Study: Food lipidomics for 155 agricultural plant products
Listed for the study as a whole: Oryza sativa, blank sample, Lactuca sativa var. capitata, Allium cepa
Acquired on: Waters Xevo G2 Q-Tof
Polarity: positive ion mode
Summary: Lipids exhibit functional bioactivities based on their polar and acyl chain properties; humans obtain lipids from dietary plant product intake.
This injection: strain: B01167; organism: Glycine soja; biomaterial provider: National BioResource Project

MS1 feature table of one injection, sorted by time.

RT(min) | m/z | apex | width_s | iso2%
2.04 | 335.254 | 7.9e2 | 5 | -
2.04 | 139.052 | 7.4e2 | 14 | -
2.04 | 299.260 | 5.9e2 | 9 | -
2.06 | 253.142 | 1.0e3 | 10 | -
2.06 | 199.172 | 7.6e2 | 12 | -
2.06 | 674.436 | 2.2e3 | 7 | -
2.06 | 199.165 | 8.6e2 | 9 | -
2.06 | 265.145 | 8.4e2 | 7 | -
2.06 | 199.097 | 7.1e2 | 16 | -
2.06 | 229.108 | 6.4e2 | 6 | -
2.06 | 269.177 | 6.1e2 | 13 | -
2.07 | 243.159 | 6.7e2 | 2 | -
2.07 | 618.422 | 6.3e2 | 3 | -
2.07 | 299.256 | 1.1e3 | 2 | -
2.07 | 812.538 | 1.1e3 | 3 | -
2.07 | 185.119 | 8.9e2 | 5 | -
2.07 | 269.166 | 8.7e2 | 4 | -
2.07 | 251.188 | 8.0e2 | 4 | -
2.07 | 129.103 | 7.8e2 | 24 | -
2.07 | 352.312 | 7.3e2 | 4 | -
2.07 | 267.128 | 5.7e2 | 2 | -
2.08 | 480.307 | 2.1e3 | 4 | -
2.08 | 190.959 | 1.5e3 | 22 | -
2.08 | 123.082 | 1.3e3 | 14 | -
2.08 | 267.150 | 1.2e3 | 8 | -
2.08 | 205.092 | 1.2e3 | 2 | -
2.08 | 167.108 | 9.9e2 | 22 | -
2.08 | 223.137 | 8.2e2 | 9 | -
2.08 | 213.145 | 8.1e2 | 4 | -
2.08 | 225.148 | 7.5e2 | 1 | -
2.08 | 229.149 | 9.8e2 | 5 | -
2.08 | 269.137 | 9.6e2 | 7 | -
2.08 | 225.112 | 9.3e2 | 5 | -
2.08 | 119.090 | 7.1e2 | 13 | -
2.08 | 283.156 | 6.1e2 | 2 | -
2.08 | 504.320 | 5.9e2 | 4 | -
2.08 | 318.183 | 5.7e2 | 3 | -
2.09 | 213.113 | 1.2e3 | 23 | -
2.09 | 255.198 | 9.9e2 | 3 | -
2.09 | 171.101 | 9.3e2 | 1 | -
2.09 | 239.128 | 8.7e2 | 11 | -
2.09 | 139.047 | 8.5e2 | 9 | -
2.09 | 211.095 | 8.2e2 | 14 | -
2.09 | 271.229 | 7.1e2 | 2 | -
2.09 | 187.099 | 7.0e2 | 11 | -
2.09 | 251.185 | 1.1e3 | 6 | -
2.09 | 205.085 | 1.0e3 | 5 | -
2.09 | 213.150 | 8.3e2 | 3 | -
2.09 | 255.120 | 7.3e2 | 2 | -
2.09 | 377.331 | 6.1e2 | 1 | -
2.09 | 826.518 | 7.5e2 | 4 | -
2.09 | 526.431 | 6.6e2 | 4 | -
2.09 | 289.271 | 5.9e2 | 4 | -
2.10 | 260.149 | 1.3e3 | 12 | -
2.10 | 179.107 | 7.3e2 | 13 | -
2.10 | 844.550 | 7.3e2 | 2 | -
2.10 | 315.252 | 7.0e2 | 4 | -
2.10 | 254.246 | 2.0e3 | 2 | -
2.10 | 101.060 | 8.3e2 | 2 | -
2.10 | 239.163 | 7.6e2 | 8 | -
2.11 | 211.134 | 2.0e3 | 61 | -
2.11 | 225.115 | 6.8e2 | 3 | -
2.11 | 482.393 | 6.5e2 | 3 | -
2.11 | 237.181 | 5.7e2 | 2 | -
2.12 | 828.534 | 2.0e3 | 17 | -
2.12 | 830.550 | 1.6e3 | 7 | -
2.12 | 813.534 | 1.1e3 | 3 | -
2.12 | 829.548 | 7.2e2 | 5 | -
2.12 | 253.182 | 7.0e2 | 3 | -
2.12 | 812.570 | 6.4e2 | 3 | -
2.13 | 157.088 | 1.3e3 | 9 | -
2.13 | 229.140 | 1.2e3 | 6 | -
2.13 | 215.129 | 7.9e2 | 12 | -
2.14 | 267.159 | 9.8e2 | 5 | -
2.14 | 812.525 | 9.7e2 | 7 | -
2.14 | 153.095 | 7.0e2 | 6 | -
2.15 | 195.104 | 1.2e3 | 4 | -
2.15 | 129.101 | 7.0e2 | 8 | -
2.15 | 169.125 | 6.6e2 | 12 | -
2.17 | 228.198 | 1.8e3 | 53 | -
2.17 | 510.359 | 1.4e3 | 5 | -
2.17 | 812.547 | 1.3e3 | 5 | -
2.17 | 548.367 | 1.1e3 | 3 | -
2.17 | 134.118 | 7.3e2 | 6 | -
2.17 | 153.091 | 6.9e2 | 9 | -
2.17 | 686.332 | 6.8e2 | 4 | -
2.17 | 241.145 | 6.6e2 | 8 | -
2.17 | 111.084 | 6.3e2 | 7 | -
2.18 | 844.532 | 2.1e3 | 8 | 38
2.18 | 121.122 | 7.7e2 | 10 | -
2.18 | 137.096 | 6.5e2 | 12 | -
2.18 | 438.382 | 6.4e2 | 18 | -
2.19 | 829.536 | 1.4e3 | 5 | -
2.19 | 155.110 | 1.0e3 | 9 | -
2.19 | 255.195 | 7.4e2 | 8 | -
2.19 | 181.122 | 6.5e2 | 6 | -
2.19 | 179.070 | 6.4e2 | 9 | -
2.21 | 352.320 | 2.2e3 | 7 | -
2.21 | 269.248 | 1.6e3 | 6 | -
2.21 | 190.956 | 1.1e3 | 7 | -
2.21 | 267.147 | 7.4e2 | 6 | -
2.21 | 211.093 | 6.2e2 | 6 | -
2.22 | 251.161 | 8.2e2 | 6 | -
2.22 | 274.168 | 7.6e2 | 12 | -
2.23 | 193.123 | 8.9e2 | 5 | -
2.23 | 179.110 | 6.8e2 | 10 | -
2.23 | 187.099 | 6.6e2 | 8 | -
2.23 | 304.177 | 5.8e2 | 5 | -
2.24 | 391.287 | 1.6e3 | 6 | -
2.24 | 183.100 | 1.5e3 | 3 | -
2.24 | 227.198 | 1.1e3 | 9 | -
2.25 | 171.138 | 7.3e2 | 2 | -
2.25 | 272.155 | 6.7e2 | 6 | -
2.25 | 197.154 | 6.5e2 | 3 | -
2.25 | 130.159 | 6.1e2 | 8 | -
2.25 | 139.079 | 5.8e2 | 7 | -
2.26 | 810.520 | 1.5e3 | 5 | -
2.26 | 260.150 | 1.3e3 | 3 | -
2.26 | 251.182 | 9.7e2 | 6 | -
2.26 | 139.053 | 7.9e2 | 3 | -
2.26 | 280.161 | 7.1e2 | 17 | -
2.26 | 193.145 | 6.9e2 | 2 | -
2.26 | 802.507 | 6.8e2 | 6 | -
2.26 | 313.269 | 6.7e2 | 4 | -
2.27 | 267.154 | 1.0e3 | 4 | -
2.27 | 833.553 | 8.2e2 | 3 | -
2.28 | 832.571 | 1.4e3 | 8 | -
2.28 | 201.114 | 9.6e2 | 11 | -
2.28 | 179.106 | 9.2e2 | 5 | -
2.28 | 814.558 | 1.9e3 | 2 | -
2.28 | 830.548 | 1.3e3 | 2 | -
2.28 | 171.103 | 9.9e2 | 16 | -
2.28 | 405.270 | 7.1e2 | 4 | -
2.28 | 245.136 | 7.0e2 | 5 | -
2.28 | 251.133 | 6.3e2 | 3 | -
2.28 | 170.126 | 1.5e3 | 2 | -
2.28 | 195.134 | 1.4e3 | 16 | -
2.28 | 283.263 | 1.0e3 | 14 | -
2.28 | 116.108 | 9.2e2 | 2 | -
2.28 | 137.098 | 7.6e2 | 8 | -
2.28 | 405.261 | 7.3e2 | 4 | -
2.28 | 257.136 | 6.4e2 | 5 | -
2.28 | 111.081 | 6.1e2 | 22 | -
2.28 | 346.213 | 5.7e2 | 4 | -
2.29 | 833.578 | 8.3e2 | 2 | -
2.29 | 225.116 | 7.6e2 | 8 | -
2.29 | 269.173 | 6.6e2 | 8 | -
2.29 | 392.289 | 6.4e2 | 2 | -
2.29 | 218.138 | 6.2e2 | 7 | -
2.29 | 227.203 | 5.8e2 | 3 | -
2.30 | 109.101 | 5.8e2 | 12 | -
2.30 | 185.120 | 9.4e2 | 11 | -
2.30 | 241.142 | 7.3e2 | 5 | -
2.30 | 156.076 | 7.1e2 | 1 | -
2.30 | 618.433 | 6.3e2 | 2 | -
2.31 | 650.439 | 1.9e3 | 4 | -
2.31 | 187.129 | 7.7e2 | 3 | -
2.31 | 107.068 | 7.1e2 | 3 | -
2.31 | 269.135 | 6.7e2 | 2 | -
2.31 | 244.154 | 1.1e3 | 16 | -
2.31 | 311.296 | 9.4e2 | 3 | -
2.31 | 153.094 | 8.5e2 | 5 | -
2.31 | 228.131 | 6.4e2 | 2 | -
2.32 | 525.378 | 2.0e3 | 3 | -
2.32 | 288.182 | 7.7e2 | 14 | -
2.32 | 245.141 | 7.7e2 | 6 | -
2.32 | 846.568 | 1.3e3 | 7 | -
2.32 | 255.160 | 1.0e3 | 21 | -
2.32 | 567.389 | 9.9e2 | 3 | -
2.32 | 831.556 | 8.2e2 | 10 | -
2.32 | 844.525 | 8.0e2 | 6 | -
2.32 | 338.286 | 7.4e2 | 2 | -
2.32 | 243.123 | 6.2e2 | 3 | -
2.32 | 139.118 | 6.2e2 | 8 | -
2.33 | 846.543 | 2.3e3 | 7 | -
2.33 | 814.566 | 2.0e3 | 11 | -
2.33 | 245.226 | 1.5e3 | 4 | -
2.33 | 203.088 | 1.0e3 | 4 | -
2.33 | 115.077 | 8.7e2 | 6 | -
2.33 | 285.170 | 6.3e2 | 3 | -
2.33 | 258.134 | 6.2e2 | 6 | -
2.35 | 281.249 | 6.9e2 | 11 | -
2.37 | 820.534 | 1.1e3 | 6 | -
2.38 | 209.117 | 1.3e3 | 12 | -
2.38 | 269.247 | 1.1e3 | 21 | -
2.38 | 262.165 | 9.2e2 | 15 | -
2.39 | 812.516 | 1.4e3 | 6 | -
2.39 | 593.271 | 1.1e3 | 6 | -
2.39 | 201.114 | 8.8e2 | 8 | -
2.39 | 335.218 | 5.7e2 | 10 | -
2.40 | 802.523 | 5.7e2 | 9 | -
2.41 | 121.121 | 7.2e2 | 4 | -
2.42 | 271.274 | 1.4e3 | 9 | -
2.42 | 197.118 | 1.0e3 | 17 | -
2.42 | 239.122 | 1.0e3 | 6 | -
2.42 | 227.205 | 6.8e2 | 9 | -
2.42 | 169.122 | 6.3e2 | 13 | -
2.42 | 199.096 | 6.2e2 | 12 | -
2.42 | 199.170 | 6.0e2 | 6 | -
2.44 | 385.126 | 1.0e3 | 4 | -
2.44 | 185.117 | 9.4e2 | 10 | -
2.44 | 223.133 | 8.6e2 | 12 | -
2.44 | 139.052 | 8.4e2 | 8 | -
2.44 | 237.149 | 6.6e2 | 23 | -
2.46 | 296.258 | 1.7e3 | 4 | -
2.46 | 814.539 | 1.2e3 | 7 | -
2.46 | 237.143 | 9.4e2 | 4 | -
2.46 | 387.127 | 8.3e2 | 2 | -
2.46 | 740.484 | 6.0e2 | 4 | -
2.47 | 804.521 | 1.3e3 | 4 | -
2.47 | 201.110 | 1.1e3 | 4 | -
2.47 | 111.081 | 1.0e3 | 8 | -
2.47 | 504.307 | 9.1e2 | 3 | -
2.47 | 271.226 | 9.0e2 | 4 | -
2.47 | 193.123 | 6.0e2 | 10 | -
2.47 | 829.519 | 5.7e2 | 5 | -
2.47 | 153.091 | 9.9e2 | 5 | -
2.47 | 619.426 | 9.4e2 | 5 | -
2.47 | 241.144 | 8.6e2 | 12 | -
2.47 | 283.264 | 7.9e2 | 11 | -
2.47 | 185.081 | 6.5e2 | 10 | -
2.47 | 813.546 | 1.3e3 | 15 | -
2.47 | 171.150 | 1.3e3 | 14 | -
2.47 | 241.147 | 1.2e3 | 5 | -
2.47 | 123.081 | 1.1e3 | 21 | -
2.47 | 229.197 | 8.4e2 | 2 | -
2.47 | 550.399 | 7.1e2 | 3 | -
2.47 | 129.092 | 6.3e2 | 1 | -
2.48 | 808.561 | 1.5e3 | 2 | -
2.48 | 255.124 | 1.4e3 | 6 | -
2.48 | 251.181 | 1.2e3 | 3 | -
2.48 | 173.118 | 9.7e2 | 5 | -
2.48 | 157.083 | 9.7e2 | 5 | -
2.48 | 130.162 | 7.9e2 | 4 | -
2.48 | 618.427 | 7.4e2 | 5 | -
2.48 | 101.061 | 6.3e2 | 11 | -
2.48 | 237.153 | 5.8e2 | 2 | -
2.48 | 293.176 | 5.8e2 | 4 | -
2.48 | 600.418 | 1.9e3 | 2 | -
2.48 | 353.339 | 1.7e3 | 8 | -
2.48 | 225.114 | 1.3e3 | 8 | -
2.48 | 288.177 | 9.1e2 | 2 | -
2.48 | 304.175 | 5.6e2 | 2 | -
2.49 | 550.381 | 1.4e3 | 3 | -
2.49 | 229.144 | 1.1e3 | 6 | -
2.49 | 211.098 | 1.1e3 | 2 | -
2.49 | 199.132 | 7.6e2 | 4 | -
2.49 | 151.113 | 6.2e2 | 2 | -
2.49 | 806.554 | 1.8e3 | 3 | -
2.49 | 239.130 | 1.0e3 | 3 | -
2.50 | 391.283 | 1.5e3 | 16 | -
2.50 | 205.084 | 1.3e3 | 4 | -
2.50 | 251.190 | 8.2e2 | 2 | -
2.50 | 182.192 | 6.1e2 | 15 | -
2.50 | 269.141 | 1.0e3 | 2 | -
2.50 | 271.190 | 6.4e2 | 2 | -
2.51 | 205.092 | 1.5e3 | 1 | -
2.51 | 139.076 | 1.0e3 | 13 | -
2.51 | 253.145 | 9.5e2 | 10 | -
2.51 | 788.555 | 8.2e2 | 2 | -
2.51 | 269.174 | 7.2e2 | 15 | -
2.51 | 353.339 | 1.6e3 | 4 | -
2.51 | 225.148 | 8.9e2 | 4 | -
2.51 | 129.102 | 8.6e2 | 14 | -
2.51 | 280.167 | 5.9e2 | 3 | -
2.52 | 550.389 | 1.3e3 | 2 | -
2.52 | 311.291 | 8.3e2 | 3 | -
2.52 | 831.549 | 6.0e2 | 3 | -
2.52 | 265.139 | 5.7e2 | 3 | -
2.52 | 139.046 | 1.0e3 | 5 | -
2.52 | 355.342 | 7.8e2 | 6 | -
2.52 | 239.124 | 7.6e2 | 7 | -
2.52 | 244.159 | 7.2e2 | 2 | -
2.52 | 179.108 | 7.1e2 | 10 | -
2.52 | 253.183 | 7.0e2 | 8 | -
2.52 | 169.117 | 6.4e2 | 3 | -
2.52 | 379.283 | 1.9e3 | 4 | -
2.52 | 566.386 | 8.8e2 | 7 | -
2.52 | 243.126 | 8.0e2 | 13 | -
2.52 | 834.587 | 6.6e2 | 5 | -
2.52 | 246.167 | 6.5e2 | 5 | -
2.52 | 127.079 | 5.9e2 | 3 | -
2.52 | 244.193 | 5.9e2 | 5 | -
2.52 | 217.109 | 5.6e2 | 7 | -
2.53 | 183.102 | 2.0e3 | 78 | -
2.53 | 227.200 | 1.3e3 | 4 | -
2.53 | 157.088 | 1.1e3 | 8 | -
2.53 | 808.553 | 8.7e2 | 2 | -
2.54 | 274.164 | 1.2e3 | 3 | -
2.54 | 155.105 | 7.8e2 | 4 | -
2.54 | 173.115 | 6.2e2 | 7 | -
2.54 | 267.154 | 6.0e2 | 3 | -
2.55 | 336.326 | 1.2e3 | 7 | -
2.55 | 260.151 | 9.2e2 | 5 | -
2.56 | 304.260 | 1.8e3 | 3 | -
2.56 | 171.147 | 1.4e3 | 4 | -
2.56 | 583.417 | 1.4e3 | 6 | -
2.56 | 313.272 | 1.3e3 | 3 | -
2.56 | 284.288 | 1.2e3 | 6 | -
2.56 | 187.095 | 8.6e2 | 3 | -
2.56 | 209.120 | 8.4e2 | 7 | -
2.56 | 227.205 | 6.2e2 | 6 | -
2.57 | 348.309 | 9.5e2 | 2 | -
2.57 | 282.233 | 8.9e2 | 3 | -
2.57 | 848.555 | 6.9e2 | 5 | -
2.57 | 786.517 | 6.6e2 | 6 | -
2.58 | 195.137 | 9.1e2 | 10 | -
2.58 | 213.153 | 8.2e2 | 4 | -
2.58 | 271.156 | 8.1e2 | 15 | -
2.58 | 822.545 | 6.3e2 | 10 | -
2.60 | 270.280 | 1.0e3 | 4 | -
2.60 | 229.139 | 9.4e2 | 5 | -
2.60 | 239.129 | 8.9e2 | 10 | -
2.60 | 311.300 | 6.0e2 | 7 | -
2.61 | 828.532 | 2.2e3 | 7 | -
2.61 | 170.129 | 1.9e3 | 77 | -
2.61 | 251.183 | 1.1e3 | 10 | -
2.61 | 303.286 | 8.0e2 | 6 | -
2.61 | 165.092 | 7.1e2 | 16 | -
2.61 | 584.418 | 6.9e2 | 12 | -
2.61 | 146.979 | 6.0e2 | 4 | -
2.61 | 594.412 | 5.6e2 | 3 | -
2.62 | 139.114 | 1.3e3 | 5 | -
2.62 | 239.201 | 6.1e2 | 4 | -
2.63 | 229.149 | 7.6e2 | 6 | -
2.64 | 167.108 | 1.8e3 | 4 | -
2.64 | 271.269 | 1.7e3 | 6 | -
2.64 | 829.542 | 9.5e2 | 6 | -
2.64 | 265.142 | 6.2e2 | 5 | -
2.65 | 239.158 | 8.9e2 | 5 | -
2.65 | 241.140 | 5.8e2 | 7 | -
2.66 | 225.153 | 8.0e2 | 5 | -
2.66 | 274.165 | 6.7e2 | 7 | -
2.67 | 339.289 | 7.4e2 | 4 | -
2.67 | 227.198 | 7.4e2 | 4 | -
2.67 | 184.106 | 6.7e2 | 3 | -
2.68 | 828.542 | 1.4e3 | 4 | -
2.68 | 199.096 | 1.0e3 | 6 | -
2.68 | 195.098 | 6.9e2 | 6 | -
2.69 | 144.982 | 1.5e3 | 20 | -
2.69 | 374.332 | 5.8e2 | 4 | -
2.70 | 171.152 | 1.0e3 | 9 | -
2.70 | 270.276 | 7.7e2 | 3 | -
2.70 | 199.100 | 7.6e2 | 3 | -
2.70 | 253.180 | 7.4e2 | 5 | -
2.70 | 235.134 | 6.9e2 | 3 | -
2.70 | 271.193 | 6.3e2 | 11 | -
2.70 | 195.134 | 6.2e2 | 6 | -
2.71 | 181.123 | 6.7e2 | 13 | -
2.71 | 269.136 | 6.6e2 | 5 | -
2.71 | 251.187 | 1.3e3 | 9 | -
2.71 | 255.157 | 1.1e3 | 14 | -
2.71 | 139.048 | 1.0e3 | 9 | -
2.71 | 115.076 | 8.6e2 | 7 | -
2.72 | 213.111 | 1.3e3 | 18 | -
2.72 | 205.086 | 1.2e3 | 6 | -
2.72 | 121.124 | 8.8e2 | 5 | -
2.72 | 225.149 | 7.3e2 | 2 | -
2.72 | 155.107 | 1.4e3 | 34 | -
2.72 | 201.116 | 1.0e3 | 3 | -
2.72 | 288.181 | 8.6e2 | 6 | -
2.72 | 179.107 | 6.9e2 | 4 | -
2.72 | 690.502 | 5.6e2 | 2 | -
2.73 | 171.148 | 1.4e3 | 7 | -
2.73 | 211.097 | 9.9e2 | 4 | -
2.73 | 271.154 | 7.7e2 | 2 | -
2.73 | 237.178 | 7.2e2 | 6 | -
2.73 | 772.492 | 6.3e2 | 3 | -
2.73 | 199.167 | 5.8e2 | 7 | -
2.73 | 304.172 | 1.1e3 | 1 | -
2.73 | 187.093 | 9.7e2 | 4 | -
2.73 | 257.139 | 9.6e2 | 2 | -
2.73 | 109.101 | 9.4e2 | 1 | -
2.73 | 225.113 | 8.8e2 | 2 | -
2.73 | 151.098 | 7.3e2 | 6 | -
2.74 | 188.958 | 1.5e3 | 56 | -
2.74 | 260.145 | 1.1e3 | 6 | -
2.74 | 679.484 | 1.0e3 | 2 | -
2.74 | 184.101 | 8.3e2 | 2 | -
2.74 | 325.204 | 7.0e2 | 3 | -
2.74 | 276.141 | 5.6e2 | 4 | -
2.74 | 185.116 | 8.9e2 | 6 | -
2.74 | 199.098 | 8.0e2 | 7 | -
2.74 | 241.134 | 7.3e2 | 2 | -
2.74 | 123.117 | 6.1e2 | 6 | -
2.74 | 245.138 | 6.1e2 | 4 | -
2.75 | 816.560 | 1.3e3 | 5 | -
2.75 | 311.296 | 9.5e2 | 7 | -
2.75 | 705.444 | 9.0e2 | 1 | -
2.75 | 141.091 | 8.3e2 | 7 | -
2.75 | 389.142 | 7.1e2 | 3 | -
2.75 | 149.931 | 2.1e3 | 74 | -
2.75 | 834.578 | 1.6e3 | 4 | -
2.75 | 309.278 | 1.3e3 | 3 | -
2.75 | 674.519 | 1.2e3 | 2 | -
2.75 | 123.078 | 1.0e3 | 3 | -
2.75 | 260.154 | 9.5e2 | 2 | -
2.75 | 187.097 | 7.4e2 | 5 | -
2.75 | 900.787 | 6.2e2 | 2 | -
2.75 | 269.139 | 6.1e2 | 3 | -
